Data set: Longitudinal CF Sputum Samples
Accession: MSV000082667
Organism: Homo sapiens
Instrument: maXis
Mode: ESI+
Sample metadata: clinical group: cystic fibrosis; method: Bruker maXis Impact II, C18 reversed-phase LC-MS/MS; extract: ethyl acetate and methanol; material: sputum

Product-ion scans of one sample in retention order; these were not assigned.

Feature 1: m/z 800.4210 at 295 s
{"data": {"229.1546": 100, "486.2310": 14, "230.1562": 13, "373.1490": 12, "458.2376": 10, "682.3526": 9, "668.3543": 7, "800.4109": 7, "169.1328": 7, "650.3547": 5, "683.3585": 4, "487.2328": 3, "669.3601": 3}}

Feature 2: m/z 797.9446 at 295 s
{"data": {"229.1535": 100, "486.2330": 19, "230.1587": 10, "682.3516": 9, "373.1526": 9, "458.2358": 8, "459.2365": 6, "650.3519": 5, "668.3636": 5, "555.2797": 4, "683.3587": 4, "704.3380": 3, "342.2355": 3, "487.2347": 3, "537.2548": 3}}

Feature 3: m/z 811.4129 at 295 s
{"data": {"808.9058": 100, "808.4041": 99, "811.4093": 47, "809.4092": 36, "229.1536": 33, "809.8976": 24, "230.1599": 5, "694.8220": 5, "801.4117": 5, "143.0791": 4, "783.5482": 4, "674.8033": 4, "616.8922": 4, "733.1577": 4, "694.3457": 4, "754.8516": 4, "638.2901": 4, "201.0866": 4, "790.1871": 4, "680.3625": 3, "629.3121": 3, "498.3438": 3, "512.3547": 3, "637.8058": 3, "215.1455": 3, "530.2786": 3, "638.7812": 3, "710.8621": 3}}

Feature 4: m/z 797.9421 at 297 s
{"data": {"229.1543": 100, "373.1453": 20, "458.2317": 16, "486.2287": 14, "230.1570": 14, "682.3441": 11, "668.3646": 9, "609.8071": 9, "677.3406": 8, "789.9138": 8, "231.1582": 8, "650.3432": 8, "555.2802": 7, "652.3674": 7, "537.2711": 7, "795.1840": 6, "245.1216": 6, "86.0998": 6, "744.1852": 6, "795.4268": 6, "280.9582": 6, "666.3555": 6, "459.2444": 5, "794.3395": 5, "629.8007": 5, "667.6142": 5, "285.1499": 5, "654.3545": 5}}

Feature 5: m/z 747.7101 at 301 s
{"data": {"747.7055": 100, "742.0305": 29, "246.0926": 26, "741.7007": 14, "522.2928": 13, "605.5466": 11, "462.1857": 11, "315.1120": 10, "703.3893": 10, "741.3673": 9, "579.2664": 8, "480.1942": 8, "104.0552": 8, "587.3390": 8, "333.1183": 8, "606.5634": 8, "230.1144": 7, "562.2286": 7, "677.8186": 6, "276.0405": 6, "561.2456": 6, "718.0176": 5, "660.3551": 5, "377.1497": 5, "573.5475": 5, "734.3749": 5, "551.2667": 5, "171.1077": 5}}

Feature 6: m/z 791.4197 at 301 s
{"data": {"605.5489": 100, "606.5598": 43, "791.4158": 41, "603.5302": 24, "221.1129": 15, "607.5587": 14, "761.6324": 11, "762.4003": 10, "516.8771": 10, "753.7023": 10, "492.5565": 10, "766.1359": 9, "647.8865": 9, "757.9135": 9, "731.8719": 9, "632.9856": 9, "725.5499": 9, "787.4497": 8, "135.1254": 8, "482.3370": 8, "212.1580": 8, "655.3559": 8, "778.4282": 8, "765.9825": 8, "695.8688": 8, "756.3802": 8, "690.8040": 7, "498.3094": 7}}

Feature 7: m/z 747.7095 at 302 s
{"data": {"747.7049": 100, "246.0917": 76, "235.1019": 31, "703.3651": 24, "606.5565": 21, "229.0665": 20, "741.7044": 20, "462.1784": 16, "742.0410": 16, "463.1617": 16, "660.8517": 14, "481.1825": 14, "377.1387": 14, "452.1996": 13, "707.0416": 13, "317.1104": 13, "175.0364": 13, "201.0700": 12, "693.3074": 12, "742.3745": 12, "435.1965": 12, "605.5422": 11, "716.8924": 11, "455.1893": 11, "511.2434": 11, "618.5694": 11, "436.1702": 11, "729.6151": 11}}

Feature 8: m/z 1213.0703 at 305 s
{"data": {"275.0397": 100, "277.0359": 62, "922.0132": 22, "276.0377": 18, "292.0630": 16, "366.1389": 8, "168.0646": 6, "294.0661": 6, "158.9742": 5, "160.9717": 5, "204.0813": 5, "922.0814": 5, "182.9730": 4, "923.0538": 4, "185.0390": 4, "1172.4630": 4, "279.0406": 4, "512.1873": 4, "1174.7570": 4, "138.0637": 4, "278.0411": 4, "293.0737": 4, "789.1191": 3, "1153.8850": 3}}

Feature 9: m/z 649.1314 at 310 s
{"data": {"275.0386": 100, "277.0326": 42, "136.0820": 20, "276.0368": 20, "307.0836": 11, "607.2963": 11, "410.8595": 11, "160.9873": 9, "110.0771": 9, "291.2040": 9, "416.8266": 9, "481.4295": 9, "284.0945": 9, "342.9565": 8, "202.0805": 8, "637.6655": 8, "190.1288": 8, "216.1011": 8, "644.3273": 8, "181.1071": 8, "240.9904": 8, "279.0293": 8, "487.0168": 8, "308.0756": 8, "157.0668": 8, "278.0435": 8, "464.7730": 8, "488.8860": 7}}

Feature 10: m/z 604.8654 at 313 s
{"data": {"229.1550": 100, "398.2452": 21, "228.1342": 17, "511.3335": 15, "285.1577": 12, "357.1747": 12, "230.1572": 11, "369.2840": 8, "493.3204": 7, "342.2552": 7, "341.2165": 7, "200.1350": 7, "294.9933": 7, "409.2717": 6, "198.8625": 6, "313.2296": 6, "596.4103": 6, "492.2467": 6, "510.2600": 5, "470.2662": 5, "277.0459": 5, "457.3149": 5, "467.3133": 5, "209.1603": 5, "466.3002": 5, "469.7685": 5, "466.7377": 5, "479.4933": 5}}

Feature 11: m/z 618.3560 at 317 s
{"data": {"399.4717": 100, "229.1544": 90, "310.1890": 81, "423.9508": 76, "472.1058": 75, "415.1354": 73, "294.8285": 71, "280.1442": 67, "129.1007": 67, "519.9319": 67, "460.7483": 63, "283.1586": 60, "439.1892": 60, "520.8959": 59, "270.9435": 57, "523.9161": 57, "551.3288": 57, "306.0858": 56, "390.1973": 56, "534.9954": 55, "598.0117": 54, "446.7920": 53, "311.1227": 53, "597.7967": 53, "201.1225": 52, "518.9203": 52, "602.3498": 52, "244.0864": 51}}

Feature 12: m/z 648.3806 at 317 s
{"data": {"229.1551": 100, "230.1593": 34, "428.2505": 14, "485.2662": 13, "400.2527": 12, "342.2349": 12, "429.2582": 10, "287.1770": 10, "457.2784": 9, "634.5952": 8, "328.1674": 8, "527.2980": 8, "414.1996": 7, "637.3730": 7, "598.3592": 7, "612.3746": 7, "232.0971": 7, "569.3225": 7, "638.3822": 7, "510.2527": 6, "157.0499": 6, "613.8439": 6, "377.0772": 6, "645.3713": 6, "630.0079": 6, "472.2921": 6, "615.0062": 6, "213.0815": 6}}

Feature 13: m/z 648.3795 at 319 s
{"data": {"229.1550": 100, "315.1665": 17, "527.2849": 14, "467.2562": 12, "623.3575": 11, "605.0659": 10, "183.1466": 9, "599.3676": 9, "230.1581": 8, "623.3171": 8, "167.0722": 8, "231.1485": 8, "211.2045": 8, "217.1386": 8, "570.3527": 8, "351.6905": 8, "503.7605": 8, "428.2634": 8, "583.8729": 8, "348.1592": 8, "294.1832": 7, "346.1884": 7, "429.2516": 7, "562.7747": 7, "401.2620": 7, "485.2780": 7, "379.0187": 7, "246.1356": 7}}

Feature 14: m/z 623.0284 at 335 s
{"data": {"623.0242": 100, "540.0087": 85, "477.9987": 40, "475.9909": 35, "419.7289": 29, "184.0755": 23, "181.1022": 23, "107.0490": 23, "477.0214": 22, "319.1115": 21, "239.0309": 19, "350.9713": 19, "326.9044": 18, "404.1165": 18, "411.0539": 18, "490.9385": 18, "422.4328": 18, "498.8081": 18, "253.1836": 18, "551.1833": 18, "110.1044": 17, "378.6654": 17, "208.9633": 17, "393.9655": 17, "593.1827": 17, "137.0574": 16, "480.9595": 16, "291.9436": 16}}

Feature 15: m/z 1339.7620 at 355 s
{"data": {"1339.7726": 100, "229.1575": 41, "366.1378": 20, "868.5151": 18, "230.1535": 15, "456.2812": 15, "1225.6841": 12, "1293.1945": 12, "698.4020": 10, "898.4736": 10, "1216.6985": 9, "437.1856": 9, "1216.5875": 9, "698.3535": 8, "228.1352": 8, "1332.2354": 8, "1254.4305": 7, "1213.6693": 7, "618.3580": 7, "1335.5773": 7, "1243.7191": 7, "205.0732": 7, "1208.7312": 7, "1225.1622": 7, "1096.1111": 7, "1134.3547": 7, "478.2871": 6, "586.3446": 6}}

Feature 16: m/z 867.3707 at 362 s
{"data": {"453.1674": 100, "454.1724": 34, "605.5464": 13, "437.1953": 12, "184.0736": 11, "95.0900": 11, "603.5243": 10, "604.5200": 10, "746.5043": 9, "711.1027": 8, "343.1853": 8, "417.2206": 8, "183.1494": 8, "277.1581": 7, "245.0746": 7, "342.3071": 7, "723.0591": 7, "629.6202": 7, "606.5462": 7, "714.1270": 7, "819.0220": 7, "452.2529": 6, "475.2601": 6, "731.3447": 6, "479.2597": 6, "696.3139": 6, "201.1437": 6, "253.1407": 6}}

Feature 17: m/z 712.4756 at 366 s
{"data": {"280.2621": 100, "281.2663": 29, "298.2745": 14, "437.1897": 12, "438.1972": 9, "250.2530": 7, "209.1947": 3}}

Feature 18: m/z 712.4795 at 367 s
{"data": {"280.2633": 100, "281.2686": 27, "298.2740": 22, "437.1987": 13, "250.2514": 9, "262.2564": 7, "438.1978": 4, "209.1899": 4, "119.0920": 4, "149.1351": 4, "299.2749": 4, "299.3011": 3}}

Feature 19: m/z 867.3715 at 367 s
{"data": {"453.1663": 100, "605.5496": 28, "437.1927": 27, "454.1675": 22, "455.1597": 14, "136.0904": 10, "111.1196": 9, "604.5320": 9, "415.1988": 9, "174.0873": 9, "727.3090": 9, "790.0945": 9, "232.1259": 8, "676.6682": 8, "159.0799": 8, "267.0839": 8, "329.1522": 8, "431.0096": 8, "327.1927": 8, "86.0985": 8, "711.3944": 8, "135.0008": 8, "267.2011": 8, "606.5458": 7, "710.2288": 7, "173.0874": 7, "136.0723": 7, "691.8293": 7}}

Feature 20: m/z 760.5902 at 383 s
{"data": {"184.0740": 100, "577.5173": 21, "185.0768": 15, "339.2904": 12, "760.6015": 12, "186.0819": 7, "578.5249": 6, "496.2838": 6, "417.7515": 5, "198.0843": 5, "421.2396": 5, "173.1017": 5, "469.7400": 5, "351.1696": 5, "517.3165": 4, "538.6358": 4, "146.9868": 4, "553.4084": 4, "340.2870": 4, "352.3140": 4, "277.1504": 4, "474.7851": 4, "543.3269": 4, "360.1812": 4, "86.1002": 4, "129.1185": 4, "575.5184": 4, "616.3025": 4}}

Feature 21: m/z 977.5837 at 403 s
{"data": {"496.3383": 100, "497.3409": 23, "518.3170": 15, "454.2933": 13, "184.0721": 7, "519.3231": 6, "498.3405": 6, "104.1096": 4, "313.2674": 4, "339.2861": 4}}

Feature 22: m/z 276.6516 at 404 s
{"data": {"184.0732": 100, "104.1096": 47, "125.0026": 21, "216.9785": 18, "149.0140": 17, "228.9801": 14, "198.9672": 14, "180.9604": 13, "167.0202": 12, "242.0611": 11, "210.9679": 11, "162.9480": 9, "254.9935": 9, "192.9573": 9, "154.9441": 9, "185.0735": 8, "234.9909": 8, "172.9536": 8, "258.0408": 8, "86.9793": 7, "126.0136": 7, "190.9643": 7, "240.1025": 7, "224.0204": 6, "136.9359": 6, "260.0902": 6, "181.9649": 6, "211.9994": 6}}

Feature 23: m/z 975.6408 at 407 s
{"data": {"496.3373": 100, "522.3507": 28, "497.3416": 28, "544.3348": 26, "523.3530": 19, "184.0739": 17, "498.3481": 10, "518.3273": 10, "545.3411": 9, "104.1095": 8, "86.1054": 6, "544.5038": 6, "496.4232": 5, "302.3276": 5, "299.2041": 5, "553.3333": 4, "267.1884": 4, "185.0607": 4, "212.1114": 4, "346.1566": 4, "392.0557": 4, "523.4839": 4, "454.2899": 4, "340.3152": 4, "708.9110": 4, "356.3202": 4, "627.3586": 4, "701.3052": 4}}

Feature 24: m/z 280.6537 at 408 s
{"data": {"184.0729": 100, "240.0990": 22, "216.9771": 13, "136.9310": 12, "190.9616": 11, "181.0261": 9, "128.9849": 8, "198.9695": 8, "228.9732": 8, "104.1104": 8, "131.0448": 7, "86.1022": 7, "99.0247": 6, "203.0601": 6, "125.0029": 6, "266.0432": 6, "259.1307": 6, "179.0244": 6, "140.0322": 5, "244.0275": 5, "216.0542": 5, "118.9261": 5, "261.1352": 5, "110.9809": 5, "205.9482": 5, "166.0625": 5, "208.8110": 5, "193.0559": 5}}

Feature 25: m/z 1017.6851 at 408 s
{"data": {"496.3368": 100, "184.0748": 89, "522.3557": 85, "1017.6906": 51, "523.3525": 28, "497.3419": 26, "544.3325": 19, "104.1105": 13, "518.3180": 7, "477.2794": 6, "329.1344": 6, "522.2734": 5, "809.4179": 5, "525.3544": 5, "545.2185": 5, "960.5925": 5, "502.2968": 5, "784.4590": 5, "404.2571": 4, "510.3539": 4, "242.0447": 4, "499.3680": 4, "545.3375": 4, "219.1197": 4, "1007.4742": 4, "366.1318": 4, "496.4145": 4, "925.7933": 4}}

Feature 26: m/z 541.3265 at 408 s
{"data": {"485.2616": 100, "146.9830": 46, "339.2865": 40, "541.3267": 18, "486.2595": 11, "184.0746": 7, "340.2890": 6, "361.2828": 6, "164.9920": 5, "240.0987": 5, "104.1093": 4, "475.1975": 4, "480.4691": 3}}

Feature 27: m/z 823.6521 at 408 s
{"data": {"184.0744": 100, "522.3514": 50, "523.3523": 13, "104.1096": 7, "339.2880": 6, "544.3371": 4, "485.2557": 4, "524.2859": 4, "545.3589": 3, "187.0987": 3}}

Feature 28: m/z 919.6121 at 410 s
{"data": {"480.3061": 100, "482.3571": 70, "440.3122": 48, "339.2862": 45, "438.2958": 33, "462.2947": 26, "483.3603": 20, "481.3101": 17, "397.2721": 15, "422.3052": 14, "441.3218": 10, "463.3003": 8, "340.2955": 8, "104.1080": 7, "544.3348": 7, "399.2738": 6, "522.3654": 5, "284.2953": 5, "419.2517": 5, "504.3417": 5, "216.0583": 4, "184.0751": 4, "313.2608": 4, "518.3179": 4, "841.7290": 4, "398.2730": 4, "712.5318": 4, "870.9887": 4}}

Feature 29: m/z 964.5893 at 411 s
{"data": {"482.3577": 100, "483.3612": 25, "480.3079": 23, "522.3520": 14, "481.3082": 13, "523.3544": 9, "339.2902": 8, "104.1098": 6, "438.2959": 6, "462.2926": 5, "484.3666": 5, "184.0749": 5, "340.2925": 5, "463.2996": 4, "524.3697": 3}}

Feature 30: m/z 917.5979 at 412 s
{"data": {"482.3578": 100, "480.3066": 94, "438.2966": 47, "339.2866": 38, "481.3109": 24, "483.3634": 23, "462.2949": 21, "439.3003": 13, "340.2905": 7, "104.1100": 6, "463.2964": 6, "482.3085": 4, "419.2534": 4, "440.3022": 4, "484.3626": 3, "420.2815": 3, "216.0608": 3}}

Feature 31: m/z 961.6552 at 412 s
{"data": {"522.3530": 100, "523.3563": 31, "482.3582": 13, "524.3618": 6, "184.0742": 6, "480.3056": 5, "104.1095": 4, "438.2944": 4, "504.3425": 3}}

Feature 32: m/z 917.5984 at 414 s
{"data": {"480.3431": 100, "482.3582": 55, "481.3452": 25, "438.2953": 19, "339.2898": 17, "462.2980": 9, "483.3639": 9, "104.1099": 8, "545.3252": 4, "439.3030": 4, "340.2921": 3, "544.3347": 3, "420.2902": 3}}

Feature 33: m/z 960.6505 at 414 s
{"data": {"522.3530": 100, "523.3561": 31, "480.3442": 13, "524.3622": 7, "184.0744": 5, "481.3427": 4, "482.3573": 3, "104.1107": 3}}

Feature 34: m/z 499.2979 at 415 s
{"data": {"184.0736": 100, "443.2523": 96, "496.3401": 49, "104.1079": 47, "266.2808": 27, "313.2701": 21, "451.2106": 15, "497.3347": 14, "125.0000": 12, "185.0784": 12, "246.9833": 10, "478.3153": 10, "176.9903": 9, "314.2757": 8, "459.2509": 7, "327.2898": 7, "496.2838": 7, "478.2799": 6, "83.0955": 6, "253.1039": 6, "433.1964": 6, "475.2058": 6, "357.6704": 6, "228.9762": 6, "258.1008": 5, "444.2546": 5, "105.1140": 5, "216.9865": 5}}

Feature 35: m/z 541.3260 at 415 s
{"data": {"485.2637": 100, "104.1095": 34, "146.9836": 7, "105.1124": 6, "486.2658": 6, "184.0770": 6, "482.2589": 4, "339.2912": 4, "522.3549": 4, "504.3501": 4, "475.2022": 4, "522.5079": 3, "266.2912": 3, "132.1158": 3}}

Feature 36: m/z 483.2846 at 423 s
{"data": {"443.2515": 100, "459.2163": 29, "176.9939": 23, "339.2898": 16, "104.1095": 15, "444.2611": 12, "477.2292": 10, "480.3397": 10, "184.0710": 8, "460.2267": 7, "481.3433": 7, "340.2909": 6, "425.2397": 6, "310.3037": 5, "326.9538": 5, "464.2310": 4, "461.2136": 3, "466.3297": 3, "97.0657": 3}}

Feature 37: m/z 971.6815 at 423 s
{"data": {"508.3724": 100, "506.3573": 73, "510.3501": 62, "464.3141": 39, "509.3767": 30, "507.3693": 21, "511.3598": 13, "508.2753": 11, "465.3109": 8, "104.1111": 6, "570.3439": 6, "488.3131": 5, "509.2819": 4, "522.3635": 4, "446.3057": 4, "184.0762": 3, "310.3081": 3}}

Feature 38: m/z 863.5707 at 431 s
{"data": {"603.5358": 100, "605.5465": 48, "604.5383": 47, "184.0802": 18, "601.5417": 17, "267.2738": 14, "607.5508": 13, "606.5531": 13, "602.5131": 12, "109.0741": 9, "341.3022": 8, "137.1319": 8, "743.1489": 8, "122.1075": 8, "339.2861": 7, "263.2334": 7, "247.2416": 7, "340.2898": 7, "586.2958": 7, "703.9684": 7, "461.2159": 6, "491.2713": 6, "245.2240": 6, "266.2578": 6, "299.1475": 6, "248.2516": 6, "325.1620": 6, "302.2605": 6}}

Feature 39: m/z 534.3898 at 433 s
{"data": {"184.0740": 100, "104.1099": 81, "534.3884": 70, "125.0014": 27, "185.0770": 9, "86.1000": 7, "105.1120": 7, "516.3885": 5, "518.3570": 5, "473.2495": 4}}

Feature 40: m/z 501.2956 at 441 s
{"data": {"461.2607": 100, "341.3069": 13, "443.2528": 12, "462.2623": 8, "495.2375": 7, "477.2248": 7, "195.0029": 4, "459.2097": 4}}

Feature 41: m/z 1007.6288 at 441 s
{"data": {"482.3216": 100, "524.3707": 27, "483.3237": 21, "341.3034": 20, "464.3128": 15, "526.3083": 9, "342.3067": 8, "525.3684": 6, "484.3223": 5, "465.3148": 5, "421.2681": 4}}

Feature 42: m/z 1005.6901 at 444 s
{"data": {"524.3696": 100, "525.3725": 29, "482.3244": 15, "341.3040": 5, "526.3712": 5, "483.3370": 4, "546.3503": 4}}

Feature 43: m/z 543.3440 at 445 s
{"data": {"487.2775": 100, "104.1097": 46, "488.2815": 15, "543.3404": 8, "184.0735": 8, "506.3609": 7, "513.8032": 7, "524.3688": 7, "341.2999": 5, "495.2360": 4, "477.2287": 3}}

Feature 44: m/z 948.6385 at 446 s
{"data": {"524.3687": 100, "525.3655": 32, "546.3557": 27, "341.3112": 23, "184.0746": 20, "342.2999": 14, "547.3554": 10, "374.2552": 9, "553.3480": 9, "421.2669": 8, "377.2261": 8, "526.3277": 7, "97.1029": 7, "803.0067": 7, "523.3853": 6, "653.2200": 6, "374.2318": 6, "884.5194": 6, "873.5179": 6, "689.4666": 6, "763.9012": 5, "810.3591": 5, "750.5431": 5, "897.4958": 5, "688.4941": 5}}

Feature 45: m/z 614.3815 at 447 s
{"data": {"138.0562": 100, "264.2693": 94, "520.5046": 63, "204.0878": 53, "168.0679": 50, "366.1387": 38, "521.5107": 37, "186.0784": 29, "502.4976": 20, "139.0583": 20, "126.0615": 15, "252.2730": 14, "266.2802": 14, "505.5125": 12, "504.5255": 12, "205.0915": 11, "282.2749": 11, "522.5133": 11, "503.5009": 10, "265.2649": 10, "256.2642": 9, "381.3157": 7, "169.0842": 7, "233.1464": 7, "141.0217": 7, "291.6850": 7, "367.1435": 7, "382.1317": 7}}

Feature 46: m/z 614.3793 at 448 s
{"data": {"264.2691": 100, "138.0562": 82, "168.0659": 54, "520.5085": 51, "204.0853": 42, "186.0798": 33, "265.2737": 25, "502.4909": 21, "521.5108": 20, "522.5165": 12, "367.1457": 12, "126.0530": 10, "252.2711": 10, "233.1475": 8, "139.0588": 8, "282.2780": 7, "150.0577": 7, "482.3639": 7, "144.0653": 6, "606.8774": 6, "490.4886": 5, "503.5011": 5, "366.1402": 5, "436.3627": 5, "385.1921": 5, "568.2639": 5, "262.1149": 5, "327.2399": 5}}

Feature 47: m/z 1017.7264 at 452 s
{"data": {"550.3869": 100, "551.3832": 28, "552.3890": 11, "548.2889": 7, "468.3427": 5, "572.3675": 5, "104.1081": 4, "546.3470": 4, "513.3116": 3, "184.0786": 3}}

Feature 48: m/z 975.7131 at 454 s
{"data": {"510.3904": 100, "511.3928": 29, "466.3287": 29, "508.3727": 6, "512.3937": 4, "104.1103": 3, "510.2823": 3}}

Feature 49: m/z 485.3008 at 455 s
{"data": {"445.2675": 100, "176.9931": 11, "479.2424": 8, "427.2580": 7, "312.3249": 7, "294.3147": 6, "341.3023": 6, "462.2339": 4, "342.3164": 3, "446.2721": 3}}

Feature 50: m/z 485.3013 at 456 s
{"data": {"445.2667": 100, "176.9952": 13, "427.2605": 8, "341.3046": 8, "461.2329": 6, "365.3091": 5, "294.3186": 4, "346.9535": 4, "253.0767": 4, "384.0396": 3, "482.3697": 3, "201.0667": 3, "481.2648": 3, "295.2421": 3}}

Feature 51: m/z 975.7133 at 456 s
{"data": {"510.3913": 100, "508.3744": 88, "466.3279": 63, "509.3807": 33, "511.3876": 29, "467.3281": 13, "512.3917": 9, "448.3158": 6, "526.3114": 4, "511.2900": 4, "510.2815": 4, "341.2958": 4, "510.3167": 3, "198.0515": 3, "466.4795": 3, "120.0819": 3}}
